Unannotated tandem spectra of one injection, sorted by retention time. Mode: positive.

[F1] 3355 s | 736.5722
strong (>30%): 184.023 185.040
medium (5-30%): 186.077

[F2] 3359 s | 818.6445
strong (>30%): 184.028 677.578 633.617
medium (5-30%): 760.608 759.538 552.339

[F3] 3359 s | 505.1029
strong (>30%): 417.033 149.044 281.049 283.047 301.058 147.065
medium (5-30%): 299.060 221.084 445.269 151.041 343.014 346.973 282.050 150.043 328.962 300.060 416.039 415.036 361.025 167.054 341.018 470.171

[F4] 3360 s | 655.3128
strong (>30%): 638.191 281.295
medium (5-30%): 339.938 599.496 636.782
weak (<5%): 263.300 341.351 553.622 371.356

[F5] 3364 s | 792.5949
strong (>30%): 651.539 184.063
medium (5-30%): 607.562
weak (<5%): 606.605

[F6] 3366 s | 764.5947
strong (>30%): 184.073 186.077 185.076
medium (5-30%): 187.081
weak (<5%): 124.999

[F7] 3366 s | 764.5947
strong (>30%): 184.084 186.028 185.047
medium (5-30%): 187.057
weak (<5%): 721.484

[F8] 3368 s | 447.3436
strong (>30%): 289.061 141.101 307.167
medium (5-30%): 85.100 99.070 149.011
weak (<5%): 429.514

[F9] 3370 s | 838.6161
strong (>30%): 653.545 184.025
medium (5-30%): 185.036 186.039

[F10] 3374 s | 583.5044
strong (>30%): 527.363 279.248 565.490
medium (5-30%): 491.493 269.278 285.189 369.361 471.350 203.187 509.521 277.229
weak (<5%): 566.592 425.456 267.200 271.209 287.260 368.326 547.513 261.215 135.075

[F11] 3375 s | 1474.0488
strong (>30%): 706.744 768.708 724.700 750.696 972.916 390.399
medium (5-30%): 364.331 760.746 609.413 732.673 889.824 361.374 782.741 720.693 712.175 763.498 1357.627 951.786 1438.080 583.504 786.894 510.512

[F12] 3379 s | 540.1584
strong (>30%): 283.047 149.044 301.058 151.041 285.045 284.048 303.056 281.050
medium (5-30%): 302.058 282.051 419.032 346.972 147.065 300.061 150.043 348.971 330.960 299.061 149.062 328.962 223.080 347.973

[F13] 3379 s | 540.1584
strong (>30%): 523.101 507.131
medium (5-30%): 283.043
weak (<5%): 285.073 506.319 284.048

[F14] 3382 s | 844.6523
strong (>30%): 659.681
medium (5-30%): 786.706 184.062 703.696 785.605
weak (<5%): 658.725 784.630

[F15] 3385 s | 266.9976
strong (>30%): 266.283
medium (5-30%): 267.287 267.016 266.019
weak (<5%): 267.210 266.238 266.212 266.226 266.199 266.186

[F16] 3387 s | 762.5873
strong (>30%): 184.073
medium (5-30%): 185.076 186.077
weak (<5%): 124.999

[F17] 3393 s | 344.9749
strong (>30%): 326.659 177.186 328.261 201.195 330.177
medium (5-30%): 136.947 289.199 203.107 173.066 343.268 310.343 221.767 110.072 154.163 249.252 121.158 197.906 209.162 285.046 219.213

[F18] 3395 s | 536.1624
strong (>30%): 281.050 299.061 415.035 149.044
medium (5-30%): 147.065 341.016 344.975 221.084 326.965 359.027 223.063 167.055
weak (<5%): 239.094 225.042

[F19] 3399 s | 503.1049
strong (>30%): 149.044 281.050 264.268 299.061 415.036 147.065 344.976
medium (5-30%): 326.965 221.084 341.017 359.028 376.320 265.271 236.200 167.055 239.094 110.059
weak (<5%): 377.326

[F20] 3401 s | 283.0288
strong (>30%): 267.016 266.020
medium (5-30%): 155.973 252.998 180.220

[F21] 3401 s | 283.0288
strong (>30%): 265.239 247.241
medium (5-30%): 164.996 187.204 247.991 223.218 268.105 225.758 267.197 221.254 227.192
weak (<5%): 133.130

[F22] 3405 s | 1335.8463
strong (>30%): 1114.748 786.734 1317.907 811.769 796.909 849.617 1051.339 798.885 971.677 810.823
medium (5-30%): 970.660 1125.513 1180.067 761.613 1133.127 824.793 812.736 610.793 1305.969 1230.266 1040.810 1062.969

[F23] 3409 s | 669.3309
strong (>30%): 652.181 295.264
medium (5-30%): 339.988 277.258
weak (<5%): 650.608

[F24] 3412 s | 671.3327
strong (>30%): 654.323 295.287
medium (5-30%): 297.359 296.289 653.699 342.047 340.096 341.046
weak (<5%): 652.626

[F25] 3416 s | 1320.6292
strong (>30%): 811.678 810.798 1117.893 955.785 953.868 1116.962 630.661 629.526 954.726 1300.959 782.680 1115.735
medium (5-30%): 977.633 956.613 783.657 631.758 611.578 480.472 1302.939 614.623 628.790 660.524

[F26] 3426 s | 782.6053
strong (>30%): 184.083 723.548
medium (5-30%): 641.608 599.631
weak (<5%): 705.638 706.603

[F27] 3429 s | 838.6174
strong (>30%): 184.073
medium (5-30%): 185.071 653.683 186.057

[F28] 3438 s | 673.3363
strong (>30%): 656.116
medium (5-30%): 296.334 295.257 654.923 342.150 656.929 526.498
weak (<5%): 484.496 512.592 344.116 343.109

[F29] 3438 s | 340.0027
strong (>30%): 340.004
medium (5-30%): 276.042 130.991
weak (<5%): 196.983 218.984 121.019 104.016 263.010 230.021 91.008 168.988 216.989 124.022 105.024 309.994

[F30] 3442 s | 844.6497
strong (>30%): 659.653
medium (5-30%): 786.673 281.247 309.276 703.682
weak (<5%): 658.730 184.111 785.590

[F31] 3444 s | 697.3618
strong (>30%): 679.803 680.498 323.392 641.520
medium (5-30%): 678.662 662.678 573.609 580.771 340.052 284.323 640.477 599.563 305.288 661.779 639.726 424.283 621.747 311.233 551.580 637.717 396.286 494.584

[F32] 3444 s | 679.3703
strong (>30%): 662.433 322.055 323.347
medium (5-30%): 661.789 623.433 305.304 660.964
weak (<5%): 567.519

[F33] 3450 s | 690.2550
strong (>30%): 633.444 634.500 549.541 672.788 671.784 184.043
medium (5-30%): 673.695 377.313 433.400 227.248 365.400 283.296 578.460 567.653 304.071 500.467 405.389 568.506 364.312 443.326 681.253 654.762

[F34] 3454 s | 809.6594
strong (>30%): 184.043
medium (5-30%): 750.561 749.566 791.649
weak (<5%): 751.667 185.029 626.698

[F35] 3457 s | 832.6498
strong (>30%): 184.073
medium (5-30%): 649.513 146.981 309.278 269.247
weak (<5%): 627.531 124.999

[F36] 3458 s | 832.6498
strong (>30%): 773.605
medium (5-30%): 774.618 184.052 649.574 647.661 691.720 772.951 269.224 789.544
weak (<5%): 814.774 734.503

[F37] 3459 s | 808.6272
strong (>30%): 749.528 184.082
medium (5-30%): 625.557 667.614

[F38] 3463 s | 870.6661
strong (>30%): 685.639 812.735 729.588 184.094
medium (5-30%): 309.342 307.230 811.716 852.752 684.646 311.276
weak (<5%): 853.812

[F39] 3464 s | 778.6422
strong (>30%): 637.610 391.288 390.314 392.303
medium (5-30%): 760.624 388.314 389.350 421.403 387.309 720.700 593.558 393.263 439.416 184.049
weak (<5%): 186.040 185.098 416.344 394.309

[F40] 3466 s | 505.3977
strong (>30%): 487.487
medium (5-30%): 447.514 193.243 449.538 469.534 393.414 266.319 407.422 281.310
weak (<5%): 379.449 221.270 253.258 459.549 295.321 195.196 337.390 235.243 239.240 435.455 351.325 488.568 153.144

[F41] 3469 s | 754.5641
strong (>30%): 390.307 391.310 389.304
medium (5-30%): 365.266 364.287 363.288 613.555 366.265
weak (<5%): 95.085 267.287 121.101 266.283

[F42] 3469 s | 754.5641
strong (>30%): 365.305 364.333 390.339 391.323 366.291 613.638 736.691
medium (5-30%): 389.399 392.291
weak (<5%): 266.314 267.296 735.947

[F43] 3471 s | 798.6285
strong (>30%): 184.090
medium (5-30%): 738.629 185.057 755.574 739.612
weak (<5%): 186.062 614.620

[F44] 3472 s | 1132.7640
strong (>30%): 1115.813 629.729
medium (5-30%): 628.640 971.803 760.454 953.921 647.651 791.756 646.630 721.765
weak (<5%): 970.937 310.272 566.674 820.734

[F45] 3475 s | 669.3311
strong (>30%): 652.213 295.274
medium (5-30%): 340.022 651.006 277.346
weak (<5%): 613.468

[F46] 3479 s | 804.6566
strong (>30%): 184.073
medium (5-30%): 185.076 186.077 619.565 187.080
weak (<5%): 109.100

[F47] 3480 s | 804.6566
strong (>30%): 619.647 663.616 746.666
medium (5-30%): 745.589 184.028 605.627 786.655 761.564 787.815
weak (<5%): 444.399 391.318 185.173 418.344 186.144 664.536

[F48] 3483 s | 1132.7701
strong (>30%): 1114.882 628.690
medium (5-30%): 952.849 646.763 970.866 808.809 790.839
weak (<5%): 720.611

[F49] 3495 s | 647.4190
strong (>30%): 591.358 535.294 647.420 479.233
medium (5-30%): 423.171

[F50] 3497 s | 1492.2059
strong (>30%): 746.673 747.631
medium (5-30%): 760.670 761.689 930.735 929.732 1434.205

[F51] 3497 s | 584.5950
strong (>30%): 566.598 296.362
medium (5-30%): 482.519 468.470 510.531 496.533 454.478 524.616 538.579 440.449 408.466 299.305 284.228 464.552 450.538 436.526
weak (<5%): 394.432 522.549 312.337 528.451 478.545 529.384

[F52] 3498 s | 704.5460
strong (>30%): 311.293 227.200 340.291 184.073 341.294 339.288 314.276 283.262 255.231
medium (5-30%): 313.273 315.279 365.264 563.536 391.279 366.265 364.260
weak (<5%): 392.280 185.077 686.535 390.273 266.283 109.101

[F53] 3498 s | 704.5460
strong (>30%): 365.314 563.609 364.331 391.322 366.305 686.655 392.319 390.350
medium (5-30%): 340.316 311.344 341.334 339.338 227.273 314.338 313.344 685.745 315.305 283.315 184.095
weak (<5%): 687.754 393.403

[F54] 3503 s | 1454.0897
strong (>30%): 752.551 753.562 702.543
medium (5-30%): 364.226 703.541 390.283 389.277 925.790 612.513 975.851 365.217 924.875 611.527 561.478 1001.862 734.572
weak (<5%): 391.261 562.508 735.598 975.063 720.668 339.319

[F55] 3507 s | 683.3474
strong (>30%): 309.264 666.338 665.724 339.928
medium (5-30%): 291.288 627.512 537.584
weak (<5%): 559.534 664.570 552.706

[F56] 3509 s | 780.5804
strong (>30%): 639.602 391.282 390.352
medium (5-30%): 392.270 762.665 389.400
weak (<5%): 761.670

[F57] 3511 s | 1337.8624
strong (>30%): 772.684 770.796 1134.861 971.608 1320.084 1116.903
medium (5-30%): 954.821 972.892 630.763 566.557 800.711 1319.187 774.873 1175.687 796.764 786.629 1241.929 528.513 768.460 789.249 366.007
weak (<5%): 792.710

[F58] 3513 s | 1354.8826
strong (>30%): 788.662 789.660 786.734 787.744 770.699
medium (5-30%): 771.699 566.762 746.599 747.611 567.700 665.800 569.549 1336.666 785.778 760.661 1151.904 798.804 971.978
weak (<5%): 773.623 1320.003 796.925 752.823

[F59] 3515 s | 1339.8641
strong (>30%): 772.668 788.754
medium (5-30%): 1321.826 773.661 974.734 774.715 631.600 1177.918 568.962 800.760 1136.964 1064.234 1117.873 762.829 973.578 1132.814 1135.719 971.786 881.953 771.757
weak (<5%): 567.882 758.746

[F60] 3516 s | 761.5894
strong (>30%): 184.056
medium (5-30%): 185.051
weak (<5%): 743.634

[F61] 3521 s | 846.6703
strong (>30%): 705.651 184.072 661.721 788.754
medium (5-30%): 787.685 660.758 828.744
weak (<5%): 786.750 552.375 659.774 564.458 829.669

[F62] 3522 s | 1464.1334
strong (>30%): 746.641 796.744 720.754
medium (5-30%): 1172.297 718.605 1345.102 884.759 903.830 760.778 1406.097 803.695 590.530 758.581 812.772 813.753 706.741 1405.268 744.209 898.779 1446.266 795.807 734.825

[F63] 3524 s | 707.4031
strong (>30%): 351.359 690.345 322.021
medium (5-30%): 333.354 566.617 689.190 184.056
weak (<5%): 564.702

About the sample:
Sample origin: Homo sapiens
Mass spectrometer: LTQ Orbitrap Velos
Study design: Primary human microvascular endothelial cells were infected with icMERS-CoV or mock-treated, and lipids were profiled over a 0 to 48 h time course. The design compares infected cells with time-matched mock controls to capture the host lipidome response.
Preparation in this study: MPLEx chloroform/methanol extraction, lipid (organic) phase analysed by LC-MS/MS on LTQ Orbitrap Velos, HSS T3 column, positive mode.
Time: 24 h
Method: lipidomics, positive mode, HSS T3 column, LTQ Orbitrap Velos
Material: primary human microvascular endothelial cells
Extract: MPLEx chloroform phase (lipids)
Treatment: icMERS-CoV infection
Study: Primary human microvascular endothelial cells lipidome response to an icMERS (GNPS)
